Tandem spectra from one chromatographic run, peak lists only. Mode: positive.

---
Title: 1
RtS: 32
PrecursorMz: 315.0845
mass: [315.084,232.990,254.974,59.062,217.011,298.166,176.951,216.944,194.966,91.055,254.905,223.114,98.976,216.931,159.007,136.944]
intensity: [100.0,35.0,33.2,10.1,7.4,5.8,5.6,5.0,4.7,4.0,2.7,1.3,1.3,1.2,1.1,1.0]

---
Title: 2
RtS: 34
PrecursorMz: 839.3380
mass: [453.167,425.135,839.334]
intensity: [100.0,30.9,13.6]

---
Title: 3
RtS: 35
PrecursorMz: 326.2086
mass: [326.209,266.146,309.219,309.250,291.192,249.186,215.107,209.176,207.106,147.081,253.097,55.059,88.078,210.157,151.035,105.071]
intensity: [100.0,14.3,9.7,3.9,3.8,3.5,3.2,3.2,3.2,2.7,2.3,1.6,1.4,1.1,0.9,0.8]

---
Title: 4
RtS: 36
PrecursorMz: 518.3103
mass: [104.107,518.305,60.083,119.087]
intensity: [100.0,10.1,2.4,1.6]

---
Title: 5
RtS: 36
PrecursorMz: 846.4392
mass: [415.211,432.237,846.441,119.086,281.138,135.081,295.117,397.199]
intensity: [100.0,43.4,17.3,12.3,7.2,3.6,1.8,1.8]

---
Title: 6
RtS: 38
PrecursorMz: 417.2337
mass: [119.086,120.089,121.091,135.079,136.085,118.074,282.137,133.064,108.087,92.060,91.054,134.070,115.054,120.010,283.141,297.123,117.072,399.200,91.059,147.065]
intensity: [100.0,59.7,16.5,6.4,3.6,2.9,2.6,2.3,2.2,2.0,1.9,1.8,1.8,1.6,1.6,1.4,1.2,1.2,1.2,1.0]

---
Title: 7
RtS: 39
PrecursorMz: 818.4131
mass: [415.210,432.236,387.181,119.086,404.208,818.410,281.142,267.120,633.586,453.166,135.079,295.119,579.144,404.245,633.560]
intensity: [100.0,44.3,21.7,14.3,13.4,13.2,6.5,4.1,3.3,3.0,1.9,1.6,1.3,1.1,1.0]

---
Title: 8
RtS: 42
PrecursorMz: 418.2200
mass: [418.222,119.086,120.090,121.093,135.082,136.084,383.277,383.220,122.096,129.055,401.230,137.086,267.118,118.075,401.329,400.202,383.154,309.151,383.317,107.084,133.064,298.139,297.126,121.151,401.258,149.071,101.053,91.056,283.139,284.149,112.047,108.094,256.965,307.172,100.119,383.236]
intensity: [100.0,71.9,66.1,20.2,7.9,7.3,5.5,5.3,3.8,3.5,3.2,3.1,3.0,3.0,2.5,2.5,2.4,2.2,2.1,2.0,2.0,1.8,1.8,1.8,1.7,1.7,1.6,1.5,1.5,1.4,1.3,1.3,1.3,1.2,1.2,1.2]

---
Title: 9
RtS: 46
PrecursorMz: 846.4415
mass: [415.211,432.238,846.440,119.086,281.138,135.081,397.200,295.117]
intensity: [100.0,32.9,11.2,10.5,5.7,2.9,1.5,1.4]

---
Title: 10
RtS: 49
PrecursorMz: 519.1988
mass: [437.193,459.176,519.194,104.107,501.307,119.084,325.109,303.120,330.276,436.934,264.270]
intensity: [100.0,17.9,16.9,3.0,2.9,1.4,1.4,1.3,1.2,1.0,1.0]

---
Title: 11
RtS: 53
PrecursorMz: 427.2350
mass: [427.234,59.062,232.990,410.320,324.314,307.976,89.059,133.091,367.246,298.136,280.120,100.115,283.174,144.054]
intensity: [100.0,37.0,5.8,3.2,2.5,1.6,1.4,1.3,1.3,1.2,1.1,1.1,0.8,0.5]

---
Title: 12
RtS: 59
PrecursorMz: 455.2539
mass: [455.254,59.063,283.284,282.283,395.148,149.025,335.185,314.995,420.247,395.207,150.024,312.264,394.834,119.089,263.121,438.249,239.140,232.983,453.717]
intensity: [100.0,37.4,7.1,1.6,1.5,1.1,1.1,1.0,0.9,0.9,0.8,0.8,0.8,0.7,0.7,0.7,0.6,0.6,0.6]

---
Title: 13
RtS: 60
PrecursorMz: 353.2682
mass: [277.179,232.983,161.095,293.003,221.114,203.107,148.889,250.992,261.217,261.234,179.108,353.266,195.031,193.060,294.237,159.116,256.967,235.177,121.097,60.045,146.871,279.097,173.132,146.066,133.104,294.195,294.212,122.062,97.107,77.072]
intensity: [100.0,77.0,66.5,65.3,44.8,36.5,19.9,19.4,18.1,15.8,13.1,12.2,9.1,9.1,8.4,8.2,7.8,7.5,7.2,6.9,5.9,5.4,4.3,3.9,3.8,2.8,2.8,1.8,1.6,1.4]

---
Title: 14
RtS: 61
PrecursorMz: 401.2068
mass: [59.062,296.957,88.077,265.281,340.966,331.240,175.113,383.292,356.975,119.088,185.126,384.300,125.105,59.085,100.114,89.080]
intensity: [100.0,10.7,8.9,6.6,5.0,3.9,3.6,3.2,3.1,2.9,2.9,2.1,1.8,1.2,1.1,1.0]

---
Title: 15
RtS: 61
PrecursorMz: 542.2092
mass: [525.177,469.116,413.057,524.893,525.218,462.348,337.026,227.043,184.075,528.127,98.986,320.916,100.113,119.087,210.947,534.826,230.246,282.270]
intensity: [100.0,83.4,29.8,13.3,9.4,8.5,5.8,5.5,4.1,3.1,3.0,2.4,2.1,2.0,1.9,1.5,1.5,1.1]

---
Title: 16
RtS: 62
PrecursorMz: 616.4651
mass: [616.459,459.288,599.437,599.318,599.425,339.296,133.086,177.112,422.313,89.065,599.209,556.220,339.277,273.252,265.258,417.249,89.074]
intensity: [100.0,18.3,13.1,7.2,6.7,6.5,5.6,5.5,3.0,2.5,2.4,2.3,1.2,1.1,1.1,0.7,0.6]

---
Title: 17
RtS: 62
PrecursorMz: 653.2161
mass: [653.208,532.925,59.063,593.163]
intensity: [100.0,8.6,7.9,4.5]

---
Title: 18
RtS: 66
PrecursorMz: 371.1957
mass: [59.062,268.262,85.031,195.033,353.271,86.031,95.083,111.042,353.250,116.969,232.984,195.051]
intensity: [100.0,25.1,8.7,8.0,7.6,4.3,3.7,2.3,2.0,1.8,1.7,1.5]

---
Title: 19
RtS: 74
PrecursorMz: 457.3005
mass: [457.306,59.063,399.245,337.198,396.988,293.008,399.316,135.076,133.101,337.215,161.127,177.130,161.117,232.984,161.133,59.083,121.099,88.074,314.994,195.037,116.970]
intensity: [100.0,44.7,10.6,9.7,8.6,4.1,3.9,3.4,3.1,2.7,2.4,1.9,1.8,1.5,1.2,1.1,1.1,0.9,0.9,0.7,0.5]

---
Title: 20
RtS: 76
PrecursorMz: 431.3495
mass: [431.347,59.063,237.084,195.036,116.968,349.187]
intensity: [100.0,84.2,15.1,10.4,3.9,1.1]

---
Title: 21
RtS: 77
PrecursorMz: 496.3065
mass: [496.309,100.112,397.199,263.128,283.173,184.074,478.328,83.088,119.085,437.230,133.086,478.312,397.232,449.281,434.257,89.066,129.050,293.180,302.090,494.747,437.211,375.942,104.111,186.074,185.068,69.035,105.110,405.224,83.047]
intensity: [100.0,44.3,26.7,17.9,6.0,5.9,5.3,5.0,4.6,3.9,3.3,3.3,3.1,2.3,2.1,1.9,1.8,1.7,1.5,1.5,1.4,1.3,1.1,0.9,0.9,0.8,0.7,0.7,0.5]

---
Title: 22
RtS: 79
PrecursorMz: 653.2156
mass: [653.210,59.066,59.060]
intensity: [100.0,4.6,1.4]

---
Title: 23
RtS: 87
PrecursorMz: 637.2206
mass: [637.220,59.063,620.435,619.449,620.465,540.438,133.087,134.093]
intensity: [100.0,13.7,7.8,2.0,1.4,1.0,0.7,0.6]

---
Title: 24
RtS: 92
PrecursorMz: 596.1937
mass: [579.164,523.105,596.191,359.080,549.151,493.093,117.010,415.146,467.038,415.125,321.027]
intensity: [100.0,50.8,31.1,9.3,6.1,6.0,5.6,4.1,3.4,1.2,1.0]

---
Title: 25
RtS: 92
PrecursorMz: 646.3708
mass: [646.368,461.282,460.282,133.086,547.265,547.283,372.251,459.275,100.115,629.464,89.059,119.084,459.304,644.325,134.089,413.191,586.237,178.119,90.063,177.108,223.147,309.193,135.090,133.063,221.143,417.252,279.123,265.183]
intensity: [100.0,15.7,13.8,7.6,6.7,6.5,6.4,6.1,5.2,5.1,4.8,3.3,2.5,2.4,2.2,2.2,1.7,1.6,1.6,1.5,1.4,1.3,1.1,1.1,1.1,1.0,0.8,0.8]

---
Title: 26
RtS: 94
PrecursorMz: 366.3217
mass: [349.290,195.121,279.095,366.324,89.061,149.029,201.047,133.086,349.183,195.045,88.079,331.254,81.075,306.194,196.041,177.113,85.101,69.075,100.109]
intensity: [100.0,72.5,58.7,31.8,19.9,17.7,15.2,12.3,11.4,6.4,5.7,5.6,5.5,5.3,4.3,4.1,2.8,2.5,1.5]

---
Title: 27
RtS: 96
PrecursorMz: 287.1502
mass: [269.268,270.210,252.222,270.245,116.967,95.088,106.960,270.280,166.986,124.091,59.066,55.056]
intensity: [100.0,22.9,22.1,17.2,15.1,10.2,7.2,5.7,4.5,3.9,2.7,2.6]

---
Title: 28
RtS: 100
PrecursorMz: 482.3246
mass: [482.318,283.173,339.295,447.281,341.299,465.381,310.304,133.086,383.219,341.271,288.295,183.040,155.014,310.319,100.110,465.219,422.324,465.290,447.296,331.157,135.078,209.025,439.278,95.087,89.059,221.142,283.747,119.082,235.145,177.107,265.255,225.066,220.118,196.038,89.067]
intensity: [100.0,55.1,53.2,51.8,34.9,33.2,30.8,30.0,28.7,28.4,27.8,20.3,20.0,18.5,13.3,12.1,11.5,9.0,8.9,7.6,6.5,6.1,5.9,5.5,5.3,5.2,4.7,4.6,3.2,2.8,2.3,2.1,2.1,2.0,1.3]

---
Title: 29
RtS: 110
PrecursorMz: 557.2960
mass: [557.294,195.036,119.086,421.207,371.222,372.226,116.969,497.252,416.284,540.412,133.089,343.193,522.121,458.195,217.020,341.307,539.418,89.060,275.143,251.110,403.187,221.135,373.097,363.278,184.071,224.070,178.111,497.182,497.217,457.162,152.988,177.115,540.325,519.250,371.256,499.174]
intensity: [100.0,77.8,27.0,16.8,9.4,9.0,6.7,6.6,6.0,5.7,4.1,3.8,3.6,2.9,2.8,2.7,2.6,2.6,2.5,2.5,2.4,2.3,2.2,2.2,2.2,2.1,2.0,2.0,2.0,1.9,1.8,1.8,1.6,1.6,1.5,1.5]

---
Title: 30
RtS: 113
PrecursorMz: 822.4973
mass: [518.322,822.497,518.256,457.204,761.446,475.219,523.363,459.262,522.364,475.200,544.346,459.236,545.338,542.216,516.677,762.558]
intensity: [100.0,80.0,63.7,53.3,13.1,6.8,5.5,3.9,3.5,3.2,2.9,2.8,2.7,1.5,1.2,1.1]

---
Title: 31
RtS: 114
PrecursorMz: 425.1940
mass: [425.196,239.148,408.339,240.154,365.185,133.086,407.334,89.060,195.123,134.086,150.032,305.217,408.363,177.108,365.249,149.022,85.030,239.003,196.130,365.264,86.033,324.191,239.174,222.137,192.135]
intensity: [100.0,35.0,31.2,24.0,13.6,12.3,10.0,9.2,6.5,4.4,3.4,3.4,3.3,3.3,3.1,2.7,2.5,1.7,1.5,1.0,1.0,1.0,0.8,0.8,0.8]

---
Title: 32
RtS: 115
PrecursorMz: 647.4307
mass: [343.193,367.142,367.190,630.429,612.415,630.441,548.388,289.229,344.205,184.077,457.193,374.185,345.182]
intensity: [100.0,10.2,8.0,7.2,6.1,4.3,4.0,3.9,3.2,3.1,2.4,1.1,1.1]

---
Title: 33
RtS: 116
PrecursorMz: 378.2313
mass: [319.195,279.092,378.235,337.209,100.114,279.116,201.046,59.062,257.978,318.171,320.198,256.967,343.226,297.026,240.941,195.036,153.017]
intensity: [100.0,23.8,16.2,9.3,5.5,3.6,3.0,2.8,2.5,2.0,2.0,1.8,1.6,1.5,1.3,1.2,1.1]

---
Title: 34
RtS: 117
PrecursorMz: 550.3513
mass: [550.349,184.073,533.260,399.176,119.087,309.188,149.028,283.097,207.067,185.074,237.163,175.110,417.177,195.036,309.144,475.205,279.135,86.099,341.132,522.248,225.055,485.259,475.236,116.973,175.123,319.200,309.152,133.061,286.103,283.111,124.998,147.075,532.374]
intensity: [100.0,54.1,44.7,19.5,6.2,5.1,5.1,4.8,3.8,3.6,3.1,2.5,2.3,2.3,2.2,2.2,2.1,2.0,1.4,1.2,1.1,1.1,1.1,1.1,1.0,0.9,0.9,0.9,0.9,0.9,0.9,0.6,0.6]

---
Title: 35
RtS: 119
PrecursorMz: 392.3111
mass: [392.312,262.178,276.194,374.307,334.166,113.060,319.196,149.026,250.178,221.177,81.019,178.124,375.308,271.935,357.292,207.166,290.213,375.299,195.123,236.167,271.950,206.149,195.027,275.309,264.193,108.042,357.312,220.168,150.027,94.026,192.134,265.245,238.181,164.104,151.099,331.274]
intensity: [100.0,20.1,17.8,7.6,4.5,4.5,3.7,2.7,2.3,2.2,1.9,1.9,1.8,1.8,1.7,1.5,1.5,1.3,1.2,1.1,1.0,1.0,1.0,1.0,0.9,0.8,0.8,0.7,0.7,0.7,0.7,0.7,0.6,0.6,0.6,0.6]

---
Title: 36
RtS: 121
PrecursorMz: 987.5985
mass: [707.250,987.604,480.307,508.305,367.288,427.014,339.302,513.220,324.903,462.293,445.029,510.362,883.494,462.323,713.370,232.980]
intensity: [100.0,82.9,49.3,31.7,30.5,19.8,10.0,7.1,4.0,3.7,3.4,3.4,2.2,2.0,2.0,1.4]

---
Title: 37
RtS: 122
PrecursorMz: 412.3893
mass: [412.388,59.062,100.113,293.007,217.019,232.982,218.028,374.302,352.316,250.991,55.063,353.275,352.048,83.087,324.330,228.196,232.996,352.030,218.014,151.025,60.072,185.189,143.090,61.062]
intensity: [100.0,82.4,33.1,15.5,14.5,10.1,6.2,4.3,4.1,3.5,3.1,2.8,2.8,2.7,2.6,2.2,1.7,1.4,1.4,1.4,1.1,1.0,0.9,0.9]

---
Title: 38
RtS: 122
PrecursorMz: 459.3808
mass: [459.382,59.062,442.271,399.258,399.284,402.087,177.129,256.965,371.171,371.190,266.285,88.076,338.975,278.187]
intensity: [100.0,49.6,11.1,9.9,8.8,4.7,3.1,2.8,2.3,2.3,1.9,1.6,1.1,1.0]

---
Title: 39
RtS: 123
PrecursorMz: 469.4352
mass: [469.436,100.113,195.035,328.292,411.300,452.387,323.335,116.968,83.086,101.129,282.283,55.060,90.065]
intensity: [100.0,61.9,27.4,23.2,8.1,5.6,3.6,2.9,2.4,2.0,1.1,1.0,0.6]

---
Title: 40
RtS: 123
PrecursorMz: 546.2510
mass: [195.034,546.258,518.248,440.224,503.221,116.967,487.278,475.200,475.223,168.976,457.211,321.208,134.983,457.196,449.382,339.289,161.966]
intensity: [100.0,82.9,16.6,12.5,11.9,11.5,8.8,8.7,8.7,6.9,5.7,4.7,3.1,2.8,2.8,2.4,1.7]

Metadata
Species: Mus musculus
Treatment: high-fat diet (54% kcal lard)
Time: 36 weeks of age
Material: sciatic nerve
Genotype: wild type
Strain: BTBR
Method: QTOF positive mode
Project: Metabolomics Workbench ST000780 - GNPS - High fat diet and sciatic nerves functions
Keywords: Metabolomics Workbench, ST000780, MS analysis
